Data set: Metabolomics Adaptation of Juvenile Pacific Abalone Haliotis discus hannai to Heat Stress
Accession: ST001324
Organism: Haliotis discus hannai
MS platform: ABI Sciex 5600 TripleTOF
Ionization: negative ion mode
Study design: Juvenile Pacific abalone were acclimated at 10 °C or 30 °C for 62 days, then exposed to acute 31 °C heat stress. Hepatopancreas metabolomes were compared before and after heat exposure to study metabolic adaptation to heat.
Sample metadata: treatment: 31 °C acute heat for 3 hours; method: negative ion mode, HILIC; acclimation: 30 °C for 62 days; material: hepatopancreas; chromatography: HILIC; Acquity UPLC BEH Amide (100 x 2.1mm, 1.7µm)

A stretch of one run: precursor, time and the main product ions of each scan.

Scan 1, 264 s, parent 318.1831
59.014 333
60.017 285
61.988 999
63.964 285
96.005 333
96.962 333
103.046 666
113.020 333
115.029 333
143.116 333
166.048 333
181.049 333
200.138 666
201.031 666
216.995 333
226.151 333
254.961 333
258.051 333

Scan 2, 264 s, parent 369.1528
46.996 313
59.013 156
89.022 54
100.040 90
101.023 27
119.036 67
142.047 27
148.043 999

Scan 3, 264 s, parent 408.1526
61.988 71
71.016 71
85.011 143
113.017 71
127.016 71
142.047 214
143.122 143
145.037 71
154.042 71
157.031 214
168.035 71
187.037 438
205.048 143
217.051 214
228.078 143
247.060 285
277.072 143
307.076 999

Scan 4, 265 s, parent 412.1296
45.001 112
61.986 224
71.012 112
71.991 112
73.032 224
85.028 448
99.014 336
100.019 224
101.025 874
103.008 112
113.020 112
119.041 112
120.012 112
129.013 336
145.010 224
147.020 112
191.017 999
200.046 224

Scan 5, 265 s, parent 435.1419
57.978 48
59.015 48
61.988 48
72.013 48
101.025 41
119.036 48
125.016 48
143.023 97
151.052 48
170.043 145
191.013 48
195.043 97
212.099 48
213.131 48
214.029 999
293.017 97
348.106 48
352.889 48

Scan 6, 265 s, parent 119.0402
59.016 999

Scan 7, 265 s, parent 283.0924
61.989 999

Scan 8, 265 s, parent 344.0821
61.988 294
79.958 118
94.984 85
122.975 999

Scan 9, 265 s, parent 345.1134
79.959 127
94.984 67
122.975 471
124.009 999

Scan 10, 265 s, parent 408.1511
85.013 116
99.004 58
100.038 58
113.020 116
116.074 58
119.036 58
124.017 58
142.048 290
143.119 58
144.032 174
145.037 116
154.051 58
157.032 116
187.104 999
217.062 174
247.057 116
307.081 717
348.114 116

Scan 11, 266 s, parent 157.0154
57.978 69
59.015 999
60.996 69
66.012 59
78.968 59
112.015 59

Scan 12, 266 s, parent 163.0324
43.000 428
45.000 999
47.976 428
55.017 428
59.013 428
71.017 428
73.029 428
75.004 428
79.053 428
106.041 428
107.052 428
120.017 500
121.029 428
135.937 428

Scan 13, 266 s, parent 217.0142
59.014 999
156.982 71
173.012 38

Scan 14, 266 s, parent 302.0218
58.036 30
59.017 139
60.017 35
61.989 69
71.011 30
74.988 30
80.917 999
82.027 30
88.041 35
89.025 104
96.956 30
97.063 30
100.044 104
101.028 35
119.037 69
137.007 35
139.976 35
214.165 35

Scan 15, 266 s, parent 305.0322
41.998 65
43.020 28
59.014 98
61.990 33
80.914 28
87.004 28
99.007 28
107.037 28
111.018 999
113.011 28
121.943 28
122.978 28
128.103 28
140.037 28
152.023 28
171.027 33
178.983 28
197.125 33

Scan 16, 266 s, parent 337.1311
41.999 250
44.014 999
45.000 214
59.014 749
61.984 214
69.039 214
76.015 214
83.020 214
86.005 214
89.028 250
91.057 214
96.047 214
100.990 214
111.025 500
112.990 250
116.038 500
122.978 250
217.002 250

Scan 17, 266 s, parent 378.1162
40.018 46
57.975 268
82.027 46
83.011 46
86.024 46
95.011 46
96.979 46
100.005 46
110.999 54
112.041 46
113.017 999
125.011 54
154.001 54
157.004 349
214.035 54
252.017 54
258.070 54
296.092 161

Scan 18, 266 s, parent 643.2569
78.959 186
100.043 53
124.033 53
124.951 62
126.897 53
135.050 53
137.994 999
141.034 53
143.028 53
151.042 53
167.022 53
168.039 53
170.038 53
214.033 124
561.056 62
583.224 62
599.284 62
607.278 62

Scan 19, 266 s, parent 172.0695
40.026 428
42.000 500
71.017 428
72.047 500
78.034 428
82.029 500
88.043 500
100.046 999
110.025 428
128.033 428
130.054 999
134.048 428

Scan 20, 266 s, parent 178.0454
41.015 250
41.998 250
44.015 214
58.005 214
59.014 500
60.018 250
60.994 749
61.994 214
65.016 999
65.998 500
80.955 250
90.006 500
92.024 250
93.011 250
108.025 500
133.018 500
136.012 749
161.018 250

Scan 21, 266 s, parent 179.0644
58.003 39
59.014 999
60.994 39
61.991 136
63.022 39
65.015 45
65.999 45
66.999 39
71.013 45
75.008 39
76.969 39
78.916 45
79.959 45
80.913 39
90.974 91
92.108 39
94.982 39
116.962 136

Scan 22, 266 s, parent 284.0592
61.988 999
62.986 49
152.000 36

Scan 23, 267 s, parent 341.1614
45.003 428
59.014 999
61.989 500
62.987 428
71.016 999
73.030 428
83.053 500
89.025 999
99.047 500
101.025 500
119.977 999
130.093 500
151.997 500
191.062 500
198.990 500
281.245 500
296.908 500
297.189 500

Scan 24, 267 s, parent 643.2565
61.988 35
78.957 249
137.994 999
138.965 35
152.004 35
171.945 35
181.080 35
187.101 82
195.040 35
216.096 35
217.002 35
297.126 35
340.046 35
360.128 35
371.272 35
377.177 35
384.168 35
641.227 123

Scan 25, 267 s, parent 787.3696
137.996 93
193.047 80
210.999 80
272.096 80
321.160 80
337.091 80
338.116 80
380.056 80
425.021 80
425.276 93
448.497 80
449.277 80
479.013 80
491.021 80
493.035 80
643.215 999
707.389 186
784.842 93

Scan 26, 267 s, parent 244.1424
42.000 428
58.032 500
59.018 428
61.990 500
72.056 428
88.015 428
97.064 428
98.029 428
112.072 428
113.033 500
115.093 428
130.096 500
137.053 428
141.105 999
158.054 428
165.035 428

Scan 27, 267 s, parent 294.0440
59.012 999
61.988 500
66.035 428
69.033 428
71.010 428
72.991 999
74.026 500
78.922 428
85.040 428
92.052 500
99.010 500
101.072 428
103.954 428
121.029 428
124.006 999
136.007 500
187.070 999
222.160 500

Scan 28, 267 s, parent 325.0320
42.001 285
59.013 333
61.992 333
68.996 285
71.020 285
72.008 285
74.024 333
79.955 285
80.970 285
89.017 333
102.998 666
103.980 333
112.984 333
124.009 666
145.027 333
187.110 666
190.069 666
217.027 999

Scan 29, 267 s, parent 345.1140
59.016 22
79.956 130
122.978 94
124.008 999

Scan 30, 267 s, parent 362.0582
61.990 114
73.004 97
79.964 97
94.979 114
96.047 97
96.959 788
113.033 114
122.975 341
124.004 341
140.989 999
150.045 455
182.024 114
188.113 114
197.046 114
210.993 569
274.089 227
282.084 455
319.031 114

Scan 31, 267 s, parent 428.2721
43.004 146
61.988 170
87.060 170
115.050 170
117.018 340
127.057 340
145.062 849
154.051 340
188.117 340
190.053 170
194.114 170
207.053 340
256.026 170
299.205 170
313.234 170
366.261 170
384.262 999
410.234 170

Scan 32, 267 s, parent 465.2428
59.012 128
78.919 128
79.956 128
87.011 128
94.041 128
95.029 128
113.036 149
120.014 128
122.980 128
124.006 299
124.969 128
130.091 149
136.004 128
145.054 149
183.118 149
187.108 299
244.126 999
428.234 149

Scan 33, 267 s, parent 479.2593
59.014 21
88.041 49
109.041 21
113.039 21
127.059 25
128.046 25
129.101 25
131.031 21
135.045 21
139.012 21
142.013 21
145.056 25
187.116 49
190.075 25
196.150 49
214.152 98
240.138 98
258.144 999

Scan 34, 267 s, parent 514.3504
61.989 999

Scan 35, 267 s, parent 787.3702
61.989 999
126.061 285
154.057 285
220.137 285
221.168 285
231.096 285
236.106 333
237.989 285
292.358 285
293.171 666
320.088 285
368.996 285
376.983 285
410.021 285
452.332 666
707.370 999
727.258 333
784.873 333

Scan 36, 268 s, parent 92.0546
59.018 999
65.020 999

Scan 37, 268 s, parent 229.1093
59.014 999
66.036 428
68.999 428
78.039 428
81.037 428
87.004 428
92.052 428
93.035 428
100.047 428
101.072 428
113.098 428
131.092 428
133.072 428
143.053 428
144.050 428
167.145 999
172.035 500
211.138 999

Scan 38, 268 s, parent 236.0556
52.019 428
59.018 500
61.990 500
64.952 428
68.029 428
69.036 999
73.030 428
78.038 428
79.955 428
81.033 500
85.033 428
92.052 999
98.005 500
110.061 500
120.023 500
136.035 500
175.042 500
177.100 500

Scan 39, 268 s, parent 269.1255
61.984 999
71.048 856
73.044 856
79.956 856
80.966 999
83.049 856
85.063 856
86.992 856
108.046 856
109.032 856
110.065 856
117.049 856
119.033 856
121.013 856
135.026 856
139.066 856
141.104 856
143.122 999

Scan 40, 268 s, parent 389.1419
59.015 44
61.990 44
78.039 22
79.955 44
124.015 22
144.116 44
154.051 22
168.033 999
206.019 22
208.027 22
252.019 22
253.201 44

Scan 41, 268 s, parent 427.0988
59.017 333
61.988 999
87.012 285
89.026 285
96.048 285
114.055 285
114.898 285
115.053 285
124.004 285
135.083 285
136.037 285
143.050 285
160.080 285
168.028 999
187.116 333
214.150 333
215.073 333
285.076 333

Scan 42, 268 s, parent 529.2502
61.989 428
96.009 428
98.058 428
116.929 428
120.015 428
127.049 428
168.037 500
177.037 500
187.062 999
231.102 500
313.142 500
349.122 999
449.279 500
452.335 500
467.290 500
485.252 500
499.276 500
529.252 999

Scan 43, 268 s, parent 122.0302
59.014 428
60.020 428
66.037 428
78.036 999
90.010 500

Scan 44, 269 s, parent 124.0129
41.006 23
42.000 23
61.991 363
63.007 23
79.955 999

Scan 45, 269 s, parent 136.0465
50.008 500
63.960 428
66.035 999
75.010 428
79.955 500
92.054 500
100.927 428

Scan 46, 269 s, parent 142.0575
41.004 666
43.018 285
44.015 285
57.981 285
59.014 999
60.018 999
61.988 285
68.017 666
70.030 285
76.021 285
80.957 285
109.923 285

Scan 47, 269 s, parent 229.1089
42.000 500
58.027 428
59.015 428
61.991 428
79.956 428
83.051 500
92.052 500
97.039 500
105.036 428
106.067 428
107.063 500
116.069 428
116.950 428
122.967 428
137.988 500
145.047 500
167.147 999
211.138 500

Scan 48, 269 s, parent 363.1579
59.014 47
70.030 47
80.967 47
83.012 47
88.040 47
89.021 47
98.023 110
100.041 47
122.977 47
123.979 55
136.003 47
142.048 999
144.038 47
153.066 47
155.086 47
157.059 47
160.042 47
166.015 110

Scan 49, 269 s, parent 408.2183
101.070 20
130.086 97
143.121 32
187.109 999
307.084 54

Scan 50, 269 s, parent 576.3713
61.990 31
77.006 27
79.958 63
87.013 27
89.025 27
91.056 27
122.972 94
123.870 27
124.006 999
130.088 27
143.117 31
171.012 27
182.032 27
186.103 27
187.105 669
408.111 31
502.254 31
532.314 31

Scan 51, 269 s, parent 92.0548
58.840 856
59.019 999
59.811 856
65.011 856

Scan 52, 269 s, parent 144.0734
41.999 999
42.930 285
44.015 285
55.019 285
57.038 285
61.989 333
81.036 285
82.031 666
83.051 333
99.925 666
100.077 333
116.050 285

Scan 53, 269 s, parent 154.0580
41.998 114
51.995 98
53.002 999
55.017 98
56.052 228
66.034 98
67.017 114
69.038 114
70.038 98
80.051 98
81.022 98
81.952 98
83.034 114
85.004 98
93.047 98
94.027 570
108.019 98
111.003 114

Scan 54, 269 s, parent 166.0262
46.001 285
69.013 285
77.038 333
78.037 333
79.956 999
80.966 666
94.033 285
97.003 285
121.030 285
122.022 285
123.020 285
134.035 285
136.011 285
150.009 285

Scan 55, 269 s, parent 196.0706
59.014 999

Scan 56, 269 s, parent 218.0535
45.001 48
52.019 41
59.014 999
60.018 238
61.990 41
65.013 41
68.015 41
71.017 41
74.026 41
77.028 41
82.033 41
92.058 48
93.032 41
94.027 41
100.994 48
114.966 48
130.026 48
136.035 95

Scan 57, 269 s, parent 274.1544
42.001 666
52.020 285
58.039 285
59.013 999
60.018 333
61.988 333
62.989 285
71.012 285
73.041 285
78.031 285
79.954 285
80.964 285
86.002 285
89.012 285
92.058 333
146.041 333
166.014 333
200.138 333

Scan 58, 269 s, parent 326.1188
59.014 29
79.962 34
83.049 29
95.025 29
99.011 29
102.023 34
103.004 29
105.020 34
106.985 34
109.010 29
110.058 34
124.009 999
146.046 69
206.025 34
225.053 172
238.052 138
264.153 69
282.073 172

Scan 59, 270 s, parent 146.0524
44.012 856
60.993 856
61.992 856
66.036 856
74.024 999
84.009 856
90.042 856

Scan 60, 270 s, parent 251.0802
43.036 428
59.013 500
61.990 999
63.963 428
78.984 428
79.953 428
80.913 428
91.052 428
99.012 428
131.061 428
136.042 428
144.047 999
151.035 428
160.982 428
174.052 500
175.068 428
177.050 428
190.077 500
